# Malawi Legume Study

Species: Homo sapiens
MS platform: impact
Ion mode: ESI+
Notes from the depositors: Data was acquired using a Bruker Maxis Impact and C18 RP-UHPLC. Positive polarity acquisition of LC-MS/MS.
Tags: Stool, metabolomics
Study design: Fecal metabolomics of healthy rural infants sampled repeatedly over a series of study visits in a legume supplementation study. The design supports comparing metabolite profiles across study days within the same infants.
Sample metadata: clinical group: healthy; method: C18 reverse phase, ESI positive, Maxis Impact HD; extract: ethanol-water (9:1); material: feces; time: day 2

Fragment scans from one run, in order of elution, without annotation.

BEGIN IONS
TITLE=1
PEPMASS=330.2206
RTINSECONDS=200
109.103 48
117.997 9
127.111 27
136.055 9
144.105 12
149.056 14
177.119 10
206.926 10
217.968 9
231.052 14
268.124 10
271.995 10
324.195 9
330.224 100
END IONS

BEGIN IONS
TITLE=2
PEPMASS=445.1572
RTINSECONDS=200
161.098 13
174.057 10
241.079 10
267.070 14
285.082 12
332.159 10
364.375 10
381.057 10
392.112 12
399.198 10
409.193 10
428.134 100
429.135 30
445.157 60
END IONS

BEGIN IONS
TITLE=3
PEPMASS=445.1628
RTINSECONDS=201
154.046 11
200.938 7
201.051 7
253.085 8
258.098 9
296.134 8
316.138 9
380.049 13
423.713 8
428.131 100
429.133 46
430.144 8
442.991 11
445.159 53
END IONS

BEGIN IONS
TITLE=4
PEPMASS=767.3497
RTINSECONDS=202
297.162 11
410.161 11
439.201 12
454.739 10
489.301 11
519.200 100
520.188 10
520.257 12
553.510 11
573.542 11
621.292 10
674.890 11
763.364 11
767.351 65
END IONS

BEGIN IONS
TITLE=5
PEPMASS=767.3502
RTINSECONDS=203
343.163 9
399.213 9
407.011 7
490.869 6
503.032 6
519.194 72
520.204 29
522.243 8
570.250 7
595.525 6
628.710 7
649.013 8
765.346 18
767.350 100
END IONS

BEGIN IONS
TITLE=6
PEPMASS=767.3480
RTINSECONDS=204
224.128 6
385.180 5
399.106 7
443.178 8
515.886 5
519.198 65
519.632 5
520.201 23
570.665 5
636.927 5
669.706 5
743.003 7
765.331 19
767.355 100
END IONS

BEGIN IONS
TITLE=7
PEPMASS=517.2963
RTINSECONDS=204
126.021 13
131.085 14
145.099 12
209.130 12
227.141 24
316.123 14
319.237 18
337.255 47
403.073 12
462.268 100
463.271 34
480.271 18
481.279 22
498.287 33
END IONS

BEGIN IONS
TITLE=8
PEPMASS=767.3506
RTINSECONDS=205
180.104 11
225.143 10
325.163 8
327.334 7
343.161 35
519.150 15
519.198 100
520.201 26
554.222 8
611.987 7
662.630 7
711.282 7
765.339 19
767.344 85
END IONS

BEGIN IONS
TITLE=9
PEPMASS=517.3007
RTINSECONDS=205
157.101 13
159.113 18
208.060 19
213.166 14
225.962 12
227.140 23
229.160 17
319.240 30
337.252 22
462.266 100
463.274 35
480.273 45
497.146 26
498.277 13
END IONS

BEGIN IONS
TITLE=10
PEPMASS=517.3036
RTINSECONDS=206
126.025 14
133.103 9
175.145 11
201.158 9
209.130 14
229.158 18
237.154 12
319.238 15
337.252 34
339.264 10
462.267 100
463.270 21
464.261 9
480.283 15
END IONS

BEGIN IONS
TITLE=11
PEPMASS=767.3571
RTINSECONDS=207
343.163 48
344.169 8
466.224 7
468.237 6
503.081 6
519.199 42
520.217 8
569.160 8
591.323 11
592.123 8
658.448 7
671.343 6
765.350 17
767.348 100
END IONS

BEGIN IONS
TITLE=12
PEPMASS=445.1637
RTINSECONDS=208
199.119 5
239.072 7
280.085 4
314.139 4
333.165 6
334.945 4
339.213 5
407.045 4
410.118 5
412.960 5
428.134 100
429.142 13
430.130 8
445.159 49
END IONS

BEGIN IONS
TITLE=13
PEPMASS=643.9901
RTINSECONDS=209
245.129 69
283.878 69
310.002 67
334.131 100
360.420 73
390.972 67
412.294 78
433.450 67
470.971 80
502.230 73
565.805 67
593.319 82
608.352 80
622.012 71
END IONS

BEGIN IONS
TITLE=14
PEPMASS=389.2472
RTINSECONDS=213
83.088 5
201.949 5
219.018 5
222.916 5
222.976 5
285.111 5
319.963 6
330.977 6
337.135 5
351.105 6
361.105 5
368.892 5
369.133 6
389.251 100
END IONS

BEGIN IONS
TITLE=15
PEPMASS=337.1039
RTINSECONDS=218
74.975 4
87.046 4
127.035 5
177.992 5
209.067 4
215.079 4
226.069 5
261.942 6
318.967 5
324.141 12
332.223 5
332.948 5
335.226 4
337.103 100
END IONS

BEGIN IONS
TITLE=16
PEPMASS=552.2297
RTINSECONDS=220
132.096 6
254.000 5
290.913 6
299.134 5
348.117 5
375.166 6
404.915 6
434.101 6
440.258 6
506.989 6
516.209 10
517.210 6
534.216 16
552.230 100
END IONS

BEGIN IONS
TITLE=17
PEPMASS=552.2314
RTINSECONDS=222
322.231 3
371.185 3
410.204 3
414.077 3
426.084 3
446.418 3
498.373 3
516.213 6
517.199 3
533.075 3
534.223 13
534.278 3
535.222 8
552.230 100
END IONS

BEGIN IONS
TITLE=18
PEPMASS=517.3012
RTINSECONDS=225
126.023 16
208.062 11
213.166 6
227.140 9
227.178 7
319.240 16
337.252 28
338.252 9
462.266 100
463.270 30
464.265 9
480.277 32
481.283 11
498.285 11
END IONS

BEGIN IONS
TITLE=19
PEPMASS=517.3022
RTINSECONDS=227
126.022 21
199.148 9
208.062 10
209.132 7
213.163 6
227.141 14
319.241 9
337.252 30
338.255 8
462.266 100
463.269 24
480.279 28
481.286 7
498.289 9
END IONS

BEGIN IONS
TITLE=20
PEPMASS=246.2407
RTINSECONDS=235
132.866 4
167.021 5
188.913 4
202.050 6
204.107 6
204.954 4
213.041 4
213.078 4
217.090 4
226.941 5
228.230 4
231.139 4
240.950 5
246.241 100
END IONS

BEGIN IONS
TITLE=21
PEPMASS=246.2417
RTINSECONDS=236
88.077 25
164.037 7
177.020 8
179.031 7
180.992 5
185.045 6
195.912 6
199.987 5
206.980 4
228.232 12
229.175 4
230.929 7
235.084 6
246.240 100
END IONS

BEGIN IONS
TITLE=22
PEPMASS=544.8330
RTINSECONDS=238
80.055 24
89.062 80
109.871 15
118.096 13
124.081 21
133.085 100
146.091 26
155.099 18
177.109 25
297.150 18
307.165 14
373.203 12
491.871 13
543.268 21
END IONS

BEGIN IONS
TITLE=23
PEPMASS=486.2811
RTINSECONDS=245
86.102 5
133.090 6
141.019 5
283.257 5
336.241 4
339.132 5
387.878 4
388.260 4
395.787 4
411.255 10
451.147 5
477.478 5
484.235 6
486.276 100
END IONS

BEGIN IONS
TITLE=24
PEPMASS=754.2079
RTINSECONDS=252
80.057 31
87.018 13
87.044 18
89.061 100
102.071 25
124.081 52
133.086 77
177.111 58
190.117 33
212.134 20
221.139 55
297.114 23
309.178 17
582.234 14
END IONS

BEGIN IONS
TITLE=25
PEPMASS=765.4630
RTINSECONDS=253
89.061 53
117.091 14
131.063 24
133.085 100
146.094 13
166.087 11
177.113 53
199.126 13
219.121 12
221.139 13
243.150 31
265.168 22
276.153 21
299.140 16
END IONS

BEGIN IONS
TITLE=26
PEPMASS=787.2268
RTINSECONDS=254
80.058 17
89.061 66
124.079 21
133.086 100
168.105 29
177.112 92
199.117 27
212.137 16
221.138 84
234.144 26
298.170 22
734.780 22
784.716 15
787.221 25
END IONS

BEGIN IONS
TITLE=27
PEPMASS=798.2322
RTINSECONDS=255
80.056 14
87.048 22
89.062 67
102.072 21
117.092 19
133.085 100
146.091 21
177.112 56
190.119 23
199.125 29
221.137 26
285.843 12
439.262 10
452.278 11
END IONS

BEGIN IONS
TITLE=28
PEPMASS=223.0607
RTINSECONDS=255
91.007 26
105.030 19
176.975 35
187.014 12
188.970 19
194.985 17
196.972 28
198.961 24
200.989 18
207.027 18
209.000 23
210.006 14
223.061 100
END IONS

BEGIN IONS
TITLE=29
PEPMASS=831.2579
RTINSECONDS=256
87.046 45
89.059 45
90.063 20
102.068 20
124.081 25
131.066 33
133.085 100
177.111 54
199.122 21
221.134 19
254.136 19
265.163 20
265.181 18
829.463 18
END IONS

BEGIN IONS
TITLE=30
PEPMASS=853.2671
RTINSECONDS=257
87.045 20
89.062 63
124.080 21
133.086 84
146.094 21
155.097 14
161.118 24
177.109 100
199.120 15
212.131 14
221.137 53
243.149 32
265.162 16
287.174 17
END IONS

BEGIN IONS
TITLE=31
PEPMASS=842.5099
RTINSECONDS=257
80.054 23
87.043 17
89.061 58
117.092 16
124.084 16
133.085 100
177.117 43
199.115 15
211.116 15
221.139 15
231.111 15
243.149 14
265.148 14
287.175 16
END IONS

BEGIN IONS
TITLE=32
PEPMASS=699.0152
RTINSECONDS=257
80.057 21
87.045 17
89.062 70
102.068 33
117.091 16
124.080 25
133.084 100
146.093 29
155.098 24
168.107 23
177.109 66
210.114 17
221.136 40
243.148 21
END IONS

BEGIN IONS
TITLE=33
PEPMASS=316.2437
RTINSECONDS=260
81.072 10
85.030 27
97.062 7
105.031 7
143.080 10
149.037 11
149.060 56
164.982 7
225.031 10
237.012 8
257.171 10
290.961 9
294.104 10
316.244 100
END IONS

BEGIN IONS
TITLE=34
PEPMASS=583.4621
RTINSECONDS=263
80.056 29
89.060 96
102.068 31
124.079 44
133.084 100
144.074 18
146.091 45
155.098 30
166.086 18
168.103 22
177.109 65
188.102 20
199.120 14
221.134 31
END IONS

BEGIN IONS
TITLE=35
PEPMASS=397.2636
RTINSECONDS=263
170.032 7
173.094 7
202.168 7
203.084 7
219.935 7
246.912 7
281.072 8
287.898 9
335.987 10
356.139 9
357.281 10
390.453 7
395.219 8
397.266 100
END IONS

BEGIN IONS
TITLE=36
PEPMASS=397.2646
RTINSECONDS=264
145.098 9
174.130 8
228.094 7
236.957 9
245.152 8
263.060 8
290.868 7
314.132 11
340.075 7
347.978 10
354.961 9
381.871 9
395.218 10
397.265 100
END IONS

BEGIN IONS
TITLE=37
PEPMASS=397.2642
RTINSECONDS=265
115.956 6
207.132 8
259.171 7
301.204 9
302.110 9
331.141 8
338.083 6
349.096 6
357.273 13
369.926 7
377.005 8
381.095 12
395.214 13
397.267 100
END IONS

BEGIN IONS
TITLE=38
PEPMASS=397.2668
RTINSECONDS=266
107.085 11
115.075 6
191.066 7
227.020 10
289.192 6
293.054 7
335.132 7
350.712 9
351.999 6
357.283 19
361.085 8
386.272 7
395.215 18
397.266 100
END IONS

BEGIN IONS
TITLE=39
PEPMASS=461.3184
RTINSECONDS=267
85.016 9
199.133 8
203.140 8
226.928 10
265.051 8
308.923 8
383.033 8
396.274 10
409.265 8
410.278 8
444.124 12
458.807 9
459.281 7
461.314 100
END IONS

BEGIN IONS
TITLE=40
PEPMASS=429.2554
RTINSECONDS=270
119.087 3
145.093 3
189.014 3
247.159 3
252.955 3
261.181 4
323.651 3
355.260 6
356.258 5
373.268 8
374.277 4
419.751 3
427.335 4
429.253 100
END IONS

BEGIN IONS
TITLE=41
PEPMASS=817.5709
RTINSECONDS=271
199.143 2
213.159 5
245.148 4
273.180 2
337.246 4
355.256 100
356.260 27
357.262 3
373.266 60
374.271 17
391.277 5
799.564 6
800.564 3
817.570 20
END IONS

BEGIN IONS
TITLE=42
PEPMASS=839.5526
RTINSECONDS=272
355.256 11
356.259 4
373.267 5
431.269 100
432.272 26
433.276 4
447.233 2
449.279 6
450.282 2
465.243 6
632.403 6
632.905 5
633.405 2
839.554 23
END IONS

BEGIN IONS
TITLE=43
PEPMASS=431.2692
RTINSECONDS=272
145.098 1
245.151 1
254.196 1
355.255 14
356.258 11
357.264 2
373.271 1
393.207 2
394.211 1
410.749 1
411.213 5
412.218 3
429.226 5
431.269 100
END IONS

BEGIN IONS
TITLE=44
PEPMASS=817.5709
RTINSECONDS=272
213.159 4
245.148 4
337.246 4
355.256 100
356.260 26
357.263 3
373.267 73
374.270 20
375.273 3
391.277 7
781.550 3
799.560 10
800.564 6
817.571 34
END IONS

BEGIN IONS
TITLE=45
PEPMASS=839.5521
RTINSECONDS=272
355.257 10
356.259 5
373.267 4
431.269 100
432.272 28
433.276 5
447.235 3
449.279 7
450.283 2
465.243 4
632.405 6
632.906 5
633.407 3
839.552 22
END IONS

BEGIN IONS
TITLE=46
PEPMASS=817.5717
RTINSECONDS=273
213.159 4
245.147 4
337.246 4
355.256 100
356.260 27
357.262 3
373.267 77
374.270 21
375.273 3
391.277 7
781.551 3
799.561 11
800.564 6
817.572 37
END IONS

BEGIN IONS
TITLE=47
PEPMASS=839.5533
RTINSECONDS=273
355.257 10
356.260 4
373.266 3
374.273 2
431.269 100
432.273 23
433.275 4
447.235 2
449.280 8
450.282 2
465.245 4
632.404 5
632.905 4
839.554 24
END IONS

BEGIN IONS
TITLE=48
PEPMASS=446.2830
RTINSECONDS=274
154.050 12
201.051 8
226.053 6
241.084 6
269.074 5
335.226 12
336.224 5
410.116 14
410.264 7
428.126 100
428.273 44
429.132 26
429.277 14
446.286 6
END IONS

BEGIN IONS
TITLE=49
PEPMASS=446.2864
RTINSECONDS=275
195.075 4
201.036 4
241.078 5
335.220 4
339.075 7
353.243 10
364.110 4
410.118 10
410.267 3
428.128 100
428.273 14
429.083 3
429.131 29
429.279 5
END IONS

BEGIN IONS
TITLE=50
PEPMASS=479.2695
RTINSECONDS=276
123.054 100
146.057 16
255.096 17
303.234 11
330.197 15
339.272 12
347.220 18
355.261 16
365.316 11
383.316 15
444.305 14
462.233 19
465.237 20
479.268 14
END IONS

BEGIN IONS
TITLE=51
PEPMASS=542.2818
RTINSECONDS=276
117.090 9
162.110 100
207.790 7
301.155 8
339.170 8
441.318 12
443.336 17
465.255 10
483.212 11
484.213 8
494.184 7
495.293 7
503.232 7
507.030 8
END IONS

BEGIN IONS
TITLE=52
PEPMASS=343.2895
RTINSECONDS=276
83.085 7
155.143 7
197.950 8
222.187 8
239.136 12
240.228 100
241.226 8
241.853 8
269.160 10
280.172 8
286.984 11
298.168 11
325.014 8
341.271 16
END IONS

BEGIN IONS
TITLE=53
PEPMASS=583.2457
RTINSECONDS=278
224.105 9
231.021 14
239.110 12
254.066 10
297.117 71
298.124 23
356.177 11
526.084 11
557.239 10
559.298 13
561.224 10
569.683 11
580.200 12
583.253 100
END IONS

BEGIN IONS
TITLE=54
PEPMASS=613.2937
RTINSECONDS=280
89.060 19
102.066 15
180.097 18
202.084 30
311.132 12
313.150 58
314.152 19
325.146 21
413.245 10
454.289 11
488.193 11
490.224 18
587.262 11
613.293 100
END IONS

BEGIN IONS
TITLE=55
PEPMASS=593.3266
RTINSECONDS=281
124.072 5
164.068 7
180.098 84
181.102 12
301.150 30
303.164 100
304.169 20
343.158 14
344.164 9
466.231 6
468.242 25
469.248 5
591.309 12
593.326 17
END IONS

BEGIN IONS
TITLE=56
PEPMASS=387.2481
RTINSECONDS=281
109.101 100
123.116 51
161.132 49
183.111 100
183.168 55
184.175 60
207.166 65
225.127 64
294.899 51
337.666 55
357.098 69
369.232 73
370.882 51
371.205 51
END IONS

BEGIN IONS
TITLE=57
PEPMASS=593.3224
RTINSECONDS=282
124.077 8
164.063 7
180.099 79
181.101 10
301.150 33
303.167 100
304.168 24
343.158 17
344.168 17
468.242 28
469.244 9
570.234 8
591.308 15
593.326 17
END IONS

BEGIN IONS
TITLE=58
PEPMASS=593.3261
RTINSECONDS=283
124.072 15
164.068 10
180.099 100
181.098 13
301.149 53
302.158 11
303.166 89
304.166 23
305.171 14
343.160 45
344.163 29
468.243 19
591.309 21
593.334 14
END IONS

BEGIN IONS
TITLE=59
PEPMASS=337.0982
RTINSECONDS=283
83.022 7
138.088 7
173.131 9
180.094 12
210.888 7
226.920 7
240.027 6
241.053 7
248.137 9
277.097 7
315.124 11
327.103 7
335.218 12
337.098 100
END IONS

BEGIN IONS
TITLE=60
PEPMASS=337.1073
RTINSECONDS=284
106.048 42
180.102 100
194.158 42
231.088 46
258.062 73
262.030 39
279.141 41
287.100 39
288.066 38
293.094 48
296.986 39
302.234 38
314.998 39
332.214 39
END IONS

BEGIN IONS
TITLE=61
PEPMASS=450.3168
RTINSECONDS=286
129.051 6
175.145 6
177.121 9
180.101 6
201.163 8
216.188 10
227.939 6
295.234 8
299.135 15
321.258 7
339.262 19
414.296 100
415.296 46
432.303 17
END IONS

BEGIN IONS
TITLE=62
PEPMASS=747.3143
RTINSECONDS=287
169.011 7
191.983 7
299.133 100
300.135 30
301.140 11
461.190 54
462.183 20
466.025 8
477.184 9
582.048 10
585.258 12
639.228 11
743.053 10
745.652 8
END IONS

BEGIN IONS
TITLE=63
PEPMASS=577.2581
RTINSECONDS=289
269.103 11
397.226 12
398.237 10
415.248 40
416.255 19
433.257 32
434.259 20
495.205 25
496.204 17
513.213 100
514.213 18
515.218 11
531.224 43
532.236 12
END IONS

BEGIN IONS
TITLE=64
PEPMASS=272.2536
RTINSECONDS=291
95.085 13
167.981 8
201.956 8
213.117 7
219.042 7
236.235 8
247.955 7
249.137 8
249.163 9
250.137 8
253.145 10
254.240 100
255.249 16
272.255 12
END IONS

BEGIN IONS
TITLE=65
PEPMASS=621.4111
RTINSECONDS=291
245.931 21
246.916 23
247.929 21
289.941 16
290.925 17
331.948 32
393.967 22
413.971 22
455.983 23
475.987 20
477.982 31
540.000 60
558.009 30
621.415 100
END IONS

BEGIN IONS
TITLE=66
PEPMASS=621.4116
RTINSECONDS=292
245.934 21
267.936 15
269.932 13
285.945 11
331.951 14
349.958 10
393.965 17
413.972 16
455.981 15
475.986 13
477.982 19
539.998 39
558.010 16
621.412 100
END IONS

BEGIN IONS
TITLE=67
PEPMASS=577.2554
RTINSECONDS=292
397.234 10
415.248 39
416.249 16
433.260 19
434.263 11
451.274 10
495.201 37
513.212 100
514.218 22
515.227 12
531.222 22
532.218 10
536.239 9
554.237 16
END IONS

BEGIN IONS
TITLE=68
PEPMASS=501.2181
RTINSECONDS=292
140.068 5
142.936 100
187.073 6
213.073 8
246.989 6
274.117 7
313.272 12
328.075 5
397.213 6
400.881 6
446.059 5
457.132 6
470.039 7
501.220 15
END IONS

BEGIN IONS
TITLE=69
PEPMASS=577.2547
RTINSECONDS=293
269.098 7
397.239 12
415.247 57
416.249 15
433.253 18
434.252 13
451.262 10
495.204 41
496.206 11
513.213 100
514.217 33
515.208 7
531.221 32
554.234 11
END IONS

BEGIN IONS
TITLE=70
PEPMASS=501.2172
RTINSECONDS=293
130.040 6
140.064 6
142.936 100
144.931 7
180.951 6
183.964 8
238.105 7
301.036 8
314.137 6
354.051 7
406.199 6
421.259 10
475.157 7
501.222 36
END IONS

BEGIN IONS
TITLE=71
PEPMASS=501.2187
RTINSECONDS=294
135.122 8
139.073 8
141.074 11
142.893 7
142.936 100
143.941 9
187.067 15
315.146 7
337.261 9
353.057 8
407.186 9
410.133 8
431.450 10
445.102 9
END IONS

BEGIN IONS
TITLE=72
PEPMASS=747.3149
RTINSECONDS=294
124.013 6
258.126 7
285.237 5
299.095 10
299.132 100
299.291 5
300.135 25
347.126 5
355.256 5
444.035 6
461.191 33
462.193 10
585.269 12
653.338 6
END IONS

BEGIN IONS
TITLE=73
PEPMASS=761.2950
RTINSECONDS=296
186.084 5
225.102 8
238.121 5
241.127 24
242.132 6
271.143 5
299.099 5
299.132 63
300.140 7
475.089 7
475.165 100
476.174 18
477.169 6
761.300 7
END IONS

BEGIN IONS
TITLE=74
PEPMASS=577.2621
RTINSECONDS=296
251.093 8
397.238 13
415.244 49
416.252 24
433.259 48
451.262 17
495.203 28
496.205 9
513.213 100
514.216 37
516.208 8
531.224 34
532.225 15
554.240 8
END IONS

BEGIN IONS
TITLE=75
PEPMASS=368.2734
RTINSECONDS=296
81.073 9
85.029 11
105.070 7
132.010 7
135.112 10
137.093 8
144.101 7
155.064 9
157.047 7
212.942 9
246.954 7
289.744 9
298.994 7
368.277 100
END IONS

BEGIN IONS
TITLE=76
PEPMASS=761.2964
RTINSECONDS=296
225.095 7
225.128 7
241.124 7
271.142 9
299.135 47
300.142 14
339.160 6
457.157 8
475.166 100
476.170 52
477.169 12
510.097 6
520.018 8
640.251 7
END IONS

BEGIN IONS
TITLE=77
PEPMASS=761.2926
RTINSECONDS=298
212.094 8
224.101 9
241.130 24
242.136 7
271.141 15
299.133 59
300.133 9
475.166 100
476.170 47
477.170 12
584.248 7
623.837 8
744.255 8
761.292 11
END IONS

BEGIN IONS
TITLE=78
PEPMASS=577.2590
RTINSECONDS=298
272.988 9
415.242 34
416.250 19
433.259 33
434.260 11
451.267 11
495.198 18
496.201 9
513.214 100
514.211 36
515.213 10
531.227 35
532.232 14
549.235 9
END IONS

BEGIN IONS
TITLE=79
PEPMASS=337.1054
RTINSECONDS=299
83.086 75
172.925 64
190.999 61
200.015 61
254.969 48
264.048 55
265.123 48
268.994 48
288.855 66
297.937 57
302.928 52
310.877 100
329.198 66
331.945 50
END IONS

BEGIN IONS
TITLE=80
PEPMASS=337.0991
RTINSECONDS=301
147.074 9
149.051 9
152.981 8
177.981 8
190.025 15
200.131 7
255.003 9
268.903 11
311.884 12
313.200 11
318.159 7
331.213 8
333.012 9
337.098 100
END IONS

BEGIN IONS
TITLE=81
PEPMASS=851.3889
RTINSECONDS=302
124.994 4
265.012 4
280.941 3
299.032 3
403.944 3
437.186 100
437.268 3
438.188 42
439.195 12
459.753 4
595.178 3
619.020 3
746.991 3
780.749 3
END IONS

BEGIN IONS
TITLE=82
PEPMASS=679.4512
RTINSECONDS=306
102.066 7
154.116 6
237.134 7
353.023 7
375.037 7
501.107 6
557.664 6
602.010 6
632.017 7
636.037 7
662.158 8
672.258 6
676.578 7
679.459 100
END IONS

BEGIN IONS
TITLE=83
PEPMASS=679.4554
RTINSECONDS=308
177.108 2
179.149 2
234.946 2
282.258 2
304.131 2
498.049 2
539.036 2
570.080 2
589.880 2
634.591 2
637.013 2
653.297 2
669.491 2
679.454 100
END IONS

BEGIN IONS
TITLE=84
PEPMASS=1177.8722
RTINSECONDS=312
175.145 2
189.157 2
201.158 2
247.165 2
339.267 3
357.273 100
358.278 22
359.280 3
375.286 9
376.289 3
767.573 3
785.588 33
786.588 18
787.591 8
END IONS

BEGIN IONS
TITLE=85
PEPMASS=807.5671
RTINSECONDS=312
181.119 3
357.272 39
358.282 8
415.276 100
416.281 27
417.284 5
431.246 5
433.289 26
434.286 7
449.254 13
467.259 3
788.512 3
805.524 5
807.567 4
END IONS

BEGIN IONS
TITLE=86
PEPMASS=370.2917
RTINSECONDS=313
85.029 39
144.101 11
149.013 5
170.825 5
272.041 4
300.339 5
309.185 8
311.222 9
325.196 7
356.213 8
357.135 5
361.321 7
368.274 14
370.291 100
END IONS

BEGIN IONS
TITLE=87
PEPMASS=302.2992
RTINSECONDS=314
89.081 6
107.084 6
130.075 7
148.063 8
181.793 6
212.886 6
248.947 7
274.184 7
282.279 8
284.291 15
285.108 6
285.135 5
292.156 6
302.299 100
END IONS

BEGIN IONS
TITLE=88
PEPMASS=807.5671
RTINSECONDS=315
357.274 10
413.233 4
415.277 100
416.280 24
417.282 4
431.247 4
433.285 19
434.290 4
449.246 3
467.257 3
608.420 10
608.917 10
609.416 5
807.571 11
END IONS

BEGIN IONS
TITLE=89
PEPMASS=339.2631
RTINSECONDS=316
143.083 7
177.083 7
185.123 11
199.147 7
215.178 10
227.181 11
241.194 16
270.273 7
310.898 7
321.260 41
322.256 10
326.236 7
337.101 100
339.263 46
END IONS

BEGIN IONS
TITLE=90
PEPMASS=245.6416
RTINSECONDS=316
81.072 23
95.085 10
105.001 10
137.051 13
184.094 11
198.111 11
201.059 11
219.148 11
225.130 36
229.147 10
234.133 100
237.142 17
243.099 10
243.138 62
END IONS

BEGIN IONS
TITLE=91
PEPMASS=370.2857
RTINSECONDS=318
85.030 29
99.989 5
100.991 4
135.116 5
190.855 5
215.028 4
244.923 4
255.193 4
257.145 5
268.259 21
311.219 5
337.251 4
355.269 8
370.289 100
END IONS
